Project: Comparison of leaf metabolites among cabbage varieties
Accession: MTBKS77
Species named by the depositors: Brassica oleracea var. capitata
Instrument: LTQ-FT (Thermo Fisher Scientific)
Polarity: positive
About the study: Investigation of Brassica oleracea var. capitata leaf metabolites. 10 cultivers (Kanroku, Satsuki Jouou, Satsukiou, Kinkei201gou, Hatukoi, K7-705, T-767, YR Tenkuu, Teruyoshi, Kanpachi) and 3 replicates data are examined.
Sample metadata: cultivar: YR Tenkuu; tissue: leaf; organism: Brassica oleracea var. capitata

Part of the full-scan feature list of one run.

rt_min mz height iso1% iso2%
26.83 611.277 8.6e3 - -
26.86 610.260 2.6e4 - -
26.86 241.074 7.4e3 - -
26.86 1101.735 7.3e3 - -
26.93 308.000 1.8e4 - -
26.98 249.206 1.6e4 - -
27.02 810.953 1.0e4 - -
27.05 324.207 8.3e3 - -
27.05 380.041 8.1e3 - -
27.05 379.045 7.1e3 - -
27.09 1124.601 9.4e3 - -
27.09 235.185 6.5e3 - -
27.12 269.810 1.1e4 - -
27.12 143.118 7.2e3 - -
27.15 224.185 1.6e4 - -
27.15 359.747 1.5e4 - -
27.21 1121.732 1.3e4 - -
27.21 359.755 9.8e3 - -
27.21 381.026 5.6e3 - -
27.24 142.097 1.1e4 - -
27.28 726.326 9.2e3 - -
27.31 612.288 1.5e4 - -
27.31 378.018 6.7e3 - -
27.34 1123.718 1.0e4 - -
27.34 239.212 9.9e3 - -
27.38 380.022 2.0e4 - -
27.38 249.206 1.6e4 - -
27.38 308.000 1.4e4 - -
27.38 198.185 1.2e4 - -
27.38 380.036 1.2e4 - -
27.47 812.418 1.5e4 - -
27.47 199.029 1.4e4 - -
27.47 377.045 1.2e4 - -
27.47 810.452 1.0e4 - -
27.50 382.029 2.0e4 - -
27.53 610.305 1.2e4 - -
27.57 381.035 2.7e4 - -
27.60 236.177 6.6e3 - -
27.65 224.185 2.0e4 - -
27.65 249.206 1.7e4 - -
27.69 541.281 3.0e4 - -
27.69 551.351 2.6e4 - -
27.69 223.553 1.1e4 - -
27.69 609.234 8.1e3 - -
27.69 224.011 5.5e3 - -
27.72 1495.757 1.7e4 - -
27.72 539.626 1.7e4 - -
27.72 269.812 1.2e4 - -
27.72 811.878 9.7e3 - -
27.76 382.029 1.9e4 - -
27.76 359.747 1.4e4 - -
27.79 198.185 1.0e4 - -
27.83 1124.597 8.3e3 - -
27.88 143.118 1.3e4 - -
27.91 309.997 1.1e4 - -
27.91 469.339 9.1e3 - -
27.95 540.593 1.1e4 - -
27.98 810.937 1.7e4 - -
27.98 1102.622 1.3e4 - -
27.98 640.284 5.4e3 - -
28.05 241.074 1.4e4 - -
28.05 551.330 9.6e3 - -
28.05 608.267 6.9e3 - -
28.05 376.021 6.7e3 - -
28.10 381.035 2.8e4 - -
28.10 224.185 2.0e4 - -
28.10 1101.765 8.4e3 - -
28.14 811.439 6.6e3 - -
28.17 308.000 1.6e4 - -
28.21 309.997 1.5e4 - -
28.21 1104.702 1.0e4 - -
28.24 1147.756 1.2e4 - -
28.24 377.047 6.9e3 - -
28.33 195.087 8.8e3 - -
28.36 1133.741 1.0e4 - -
28.36 611.276 9.5e3 - -
28.36 1123.719 8.8e3 - -
28.40 309.997 1.6e4 - -
28.40 359.751 1.2e4 - -
28.40 1118.765 9.5e3 - -
28.40 381.027 9.2e3 - -
28.43 378.039 4.3e4 - -
28.55 382.028 2.2e4 - -
28.55 612.289 9.3e3 - -
28.58 379.029 1.3e4 - -
28.58 269.815 1.2e4 - -
28.58 611.263 7.6e3 - -
28.58 391.284 6.8e3 - -
28.65 266.228 1.1e4 - -
28.65 379.045 8.3e3 - -
28.69 382.029 1.9e4 - -
28.72 308.000 1.4e4 - -
28.72 811.438 6.3e3 - -
28.77 726.331 6.8e3 - -
28.81 834.406 9.4e3 - -
28.84 309.997 1.6e4 - -
28.88 381.035 3.3e4 - -
28.88 142.097 1.0e4 - -
28.88 235.173 9.3e3 - -
28.88 391.284 9.2e3 - -
28.91 470.356 2.8e4 - -
28.91 249.206 2.0e4 - -
28.91 380.037 1.4e4 - -
28.91 223.558 1.1e4 - -
28.91 1124.721 8.6e3 - -
28.91 811.876 6.9e3 - -
29.00 143.118 9.7e3 - -
29.00 315.093 7.5e3 - -
29.00 223.552 6.9e3 - -
29.03 1119.767 8.3e3 - -
29.06 308.000 1.4e4 - -
29.13 610.273 2.3e4 - -
29.13 1104.704 1.1e4 - -
29.17 810.953 1.1e4 - -
29.17 1118.798 7.5e3 - -
29.17 1120.646 7.0e3 - -
29.17 378.017 7.0e3 - -
29.22 540.622 8.3e3 - -
29.22 224.182 4.3e3 - -
29.25 1101.764 7.9e3 - -
29.29 224.185 1.6e4 - -
29.29 1132.736 1.5e4 - -
29.29 380.041 1.3e4 - -
29.29 726.344 1.1e4 - -
29.29 611.275 5.5e3 - -
29.32 267.236 8.0e3 - -
29.36 142.097 1.1e4 - -
29.36 1123.719 9.8e3 - -
29.36 608.268 8.8e3 - -
29.44 309.997 1.8e4 - -
29.44 308.000 1.6e4 - -
29.48 381.035 2.9e4 - -
29.48 607.264 2.5e4 - -
29.48 551.330 5.4e3 - -
29.54 382.029 2.2e4 - -
29.58 241.074 1.5e4 - -
29.58 811.439 9.0e3 - -
29.58 377.047 8.0e3 - -
29.61 1146.751 1.2e4 - -
29.73 198.185 1.8e4 - -
29.73 1118.763 1.3e4 - -
29.80 241.074 1.3e4 - -
29.80 610.304 9.4e3 - -
29.80 142.097 9.3e3 - -
29.83 308.000 1.7e4 - -
29.83 239.211 8.1e3 - -
29.83 810.952 7.9e3 - -
29.83 195.087 7.6e3 - -
29.88 377.032 1.6e4 - -
29.88 379.044 1.0e4 - -
29.88 376.051 5.2e3 - -
29.95 470.356 3.3e4 - -
29.95 391.284 8.1e3 - -
29.99 224.185 1.6e4 - -
29.99 198.185 1.5e4 - -
30.02 1120.650 7.6e3 - -
30.05 142.097 9.0e3 - -
30.05 324.207 8.1e3 - -
30.05 1119.766 6.4e3 - -
30.10 223.562 1.0e4 - -
30.14 382.029 2.0e4 - -
30.14 551.853 1.8e4 - -
30.17 629.260 2.1e4 - -
30.17 224.185 1.5e4 - -
30.17 235.173 8.2e3 - -
30.21 811.903 1.3e4 - -
30.21 376.021 4.9e3 - -
30.24 541.280 3.0e4 - -
30.24 1126.684 6.7e3 - -
30.28 641.270 1.5e4 - -
30.28 843.453 7.0e3 - -
30.28 381.027 6.7e3 - -
30.33 315.092 9.7e3 - -
30.33 469.360 9.0e3 - -
30.36 1146.752 1.1e4 - -
30.36 693.448 1.1e4 - -
30.40 249.206 2.3e4 - -
30.40 810.954 8.0e3 - -
30.47 540.604 1.0e4 - -
30.47 241.074 8.6e3 - -
30.47 378.017 7.3e3 - -
30.50 199.029 1.3e4 - -
30.50 1101.762 9.2e3 - -
30.55 540.927 7.3e3 - -
30.59 381.034 3.6e4 - -
30.59 612.290 1.1e4 - -
30.59 142.097 8.3e3 - -
30.59 811.440 6.8e3 - -
30.59 249.201 5.6e3 - -
30.62 382.029 2.5e4 - -
30.62 469.347 8.7e3 - -
30.65 375.878 4.4e3 - -
30.72 1101.735 9.3e3 - -
30.77 381.035 3.0e4 - -
30.77 608.267 1.0e4 - -
30.77 1102.625 7.7e3 - -
30.77 611.263 6.0e3 - -
30.77 235.186 5.7e3 - -
30.81 1104.703 1.3e4 - -
30.84 223.563 1.1e4 - -
30.84 726.376 8.6e3 - -
30.88 834.407 1.1e4 - -
30.88 611.276 7.7e3 - -
30.88 469.339 5.8e3 - -
30.91 382.029 2.4e4 - -
30.91 1495.752 1.8e4 - -
30.91 223.560 9.8e3 - -
30.95 309.997 1.5e4 - -
31.00 142.097 1.4e4 - -
31.00 224.185 1.4e4 - -
31.03 376.021 5.8e3 - -
31.07 308.000 1.9e4 - -
31.07 241.074 1.4e4 - -
31.07 640.286 7.8e3 - -
31.07 727.328 6.1e3 - -
31.10 224.185 1.7e4 - -
31.10 249.206 1.6e4 - -
31.10 198.185 1.2e4 - -
31.10 1118.791 6.1e3 - -
31.14 612.289 8.6e3 - -
31.17 382.029 2.3e4 - -
31.17 551.351 2.3e4 - -
31.17 1126.686 9.9e3 - -
31.24 249.206 1.4e4 - -
31.27 541.273 7.9e3 - -
31.30 693.448 1.2e4 - -
31.34 380.036 1.8e4 - -
31.37 610.273 2.3e4 - -
31.37 1146.751 1.6e4 - -
31.41 382.029 1.8e4 - -
31.41 249.206 1.7e4 - -
31.44 495.113 1.9e4 - -
31.44 726.346 1.5e4 - -
31.44 1123.718 1.1e4 - -
31.44 198.185 9.7e3 - -
31.44 1102.740 7.2e3 - -
31.54 1102.623 1.1e4 - -
31.57 223.561 1.2e4 - -
31.61 224.185 1.5e4 - -
31.61 235.173 7.6e3 - -
31.61 642.274 6.5e3 - -
31.64 811.439 1.1e4 - -
31.64 1125.605 8.3e3 - -
31.64 811.876 6.0e3 - -
31.68 249.206 1.7e4 - -
31.68 379.034 1.6e4 - -
31.71 609.234 1.0e4 - -
31.71 834.407 8.3e3 - -
31.71 611.264 6.3e3 - -
31.75 308.000 1.9e4 - -
31.75 613.211 9.7e3 - -
31.78 540.958 7.6e3 - -
31.78 693.448 7.6e3 - -
31.85 1119.765 1.1e4 - -
31.85 376.020 7.0e3 - -
31.88 811.919 3.8e4 - -
31.88 223.562 9.1e3 - -
31.88 1141.655 7.1e3 - -
31.98 198.185 1.1e4 - -
31.98 810.953 1.1e4 - -
32.02 382.029 2.4e4 - -
32.02 249.206 1.8e4 - -
32.02 726.376 8.9e3 - -
32.05 381.035 2.7e4 - -
32.05 495.114 2.0e4 - -
32.05 376.021 6.2e3 - -
32.08 224.185 2.3e4 - -
32.12 493.116 1.7e4 - -
32.12 810.452 1.2e4 - -
32.12 379.045 8.9e3 - -
32.15 309.997 1.5e4 - -
32.15 1118.764 1.2e4 - -
32.15 199.029 1.1e4 - -
32.15 1118.793 8.9e3 - -
32.19 315.093 1.3e4 - -
32.22 1495.744 1.5e4 - -
32.22 843.454 1.3e4 - -
32.22 540.604 1.1e4 - -
32.22 541.274 8.4e3 - -
32.25 308.000 1.5e4 - -
32.25 728.365 1.0e4 - -
32.28 812.416 1.4e4 - -
32.32 726.377 7.4e3 - -
32.35 376.020 6.9e3 - -
32.39 381.035 3.0e4 - -
32.39 352.259 6.1e3 - -
32.45 470.356 3.6e4 - -
32.45 249.206 1.6e4 - -
32.45 308.000 1.4e4 - -
32.45 379.043 8.5e3 - -
32.49 470.342 7.0e3 - -
32.49 1123.752 5.8e3 - -
32.52 381.035 2.9e4 19 -
32.52 379.034 2.2e4 - -
32.52 315.093 1.1e4 - -
32.52 1102.736 1.0e4 - -
32.52 360.149 8.3e3 - -
32.52 223.561 7.2e3 - -
32.52 540.624 5.8e3 - -
32.56 267.236 9.5e3 - -
32.56 811.877 7.1e3 - -
32.59 726.345 1.2e4 - -
32.59 611.262 5.7e3 - -
32.66 249.206 1.7e4 - -
32.69 142.097 8.6e3 - -
32.73 308.000 2.1e4 - -
32.73 493.117 1.3e4 - -
32.73 1119.765 1.0e4 - -
32.79 249.206 1.9e4 - -
32.79 551.852 1.8e4 - -
32.79 309.997 1.8e4 - -
32.79 541.615 1.3e4 - -
32.79 198.185 1.1e4 - -
32.79 377.045 1.0e4 - -
32.83 224.185 1.7e4 - -
32.83 447.250 1.3e4 - -
32.83 378.017 7.2e3 - -
32.93 469.339 1.0e4 - -
32.93 1104.703 9.5e3 - -
32.97 315.093 1.4e4 - -
32.97 540.939 1.3e4 - -
32.97 610.305 1.1e4 - -
33.00 377.038 2.5e4 - -
33.00 224.185 1.5e4 - -
33.03 612.208 2.4e4 - -
33.03 382.019 5.0e3 - -
33.07 843.453 1.2e4 - -
33.10 1133.741 1.2e4 - -
33.10 142.097 8.4e3 - -
33.10 726.376 8.1e3 - -
33.10 1120.655 7.4e3 - -
33.14 610.273 1.9e4 - -
33.14 308.000 1.5e4 - -
33.14 1123.718 9.2e3 - -
33.14 811.441 7.1e3 - -
33.17 540.593 1.3e4 - -
33.20 728.365 1.1e4 - -
33.20 609.235 8.6e3 - -
33.20 378.049 6.0e3 - -
33.24 382.029 2.4e4 - -
33.24 493.116 1.1e4 - -
33.24 726.345 8.7e3 - -
33.27 198.185 9.9e3 - -
33.27 540.927 9.8e3 - -
33.30 308.000 1.7e4 - -
33.30 425.266 1.5e4 - -
33.30 239.212 7.6e3 - -
33.34 249.206 1.9e4 - -
33.37 376.020 6.0e3 - -
33.37 1124.724 5.7e3 - -
33.40 541.615 1.1e4 - -
33.40 626.279 6.7e3 - -
33.44 235.186 7.1e3 - -
33.44 726.388 6.7e3 - -
33.47 316.284 4.4e4 - -
33.47 1124.600 1.3e4 - -
33.47 143.118 8.8e3 - -
33.50 142.098 7.3e3 - -
33.50 378.017 7.2e3 - -
33.53 376.022 7.7e3 - -
33.53 811.878 7.6e3 - -
33.53 381.027 6.8e3 - -
33.57 541.281 3.3e4 - -
33.60 1101.763 6.0e3 - -
33.64 425.266 1.7e4 - -
33.67 241.074 1.1e4 - -
33.71 377.046 9.7e3 - -
33.74 470.356 2.9e4 - -
33.74 1139.563 7.2e3 - -
33.74 727.329 6.4e3 - -
33.77 224.185 2.5e4 - -
33.77 610.273 2.0e4 - -
33.80 812.417 1.4e4 - -
33.84 559.341 9.5e3 - -
33.87 464.421 2.7e4 - -
33.87 1121.730 1.9e4 - -
33.87 726.345 1.1e4 - -
33.90 843.453 8.3e3 - -
33.93 381.035 2.9e4 - -
33.93 1495.753 2.0e4 - -
33.93 726.377 9.5e3 - -
33.93 378.018 6.1e3 - -
33.93 235.164 5.8e3 - -
33.96 223.565 1.3e4 - -
33.96 1141.657 1.2e4 - -
34.00 382.029 2.2e4 - -
34.00 224.185 1.2e4 - -
34.00 612.288 1.2e4 - -
34.00 1101.737 1.1e4 - -
34.03 352.251 2.3e4 - -
34.06 611.277 8.7e3 - -
34.06 223.564 8.4e3 - -
34.13 811.400 2.7e4 - -
34.17 224.185 1.8e4 - -
34.17 1123.751 7.8e3 - -
34.17 727.330 6.8e3 - -
34.20 540.621 6.3e3 - -
34.23 382.029 2.6e4 - -
34.23 811.900 1.3e4 - -
34.23 241.074 1.1e4 - -
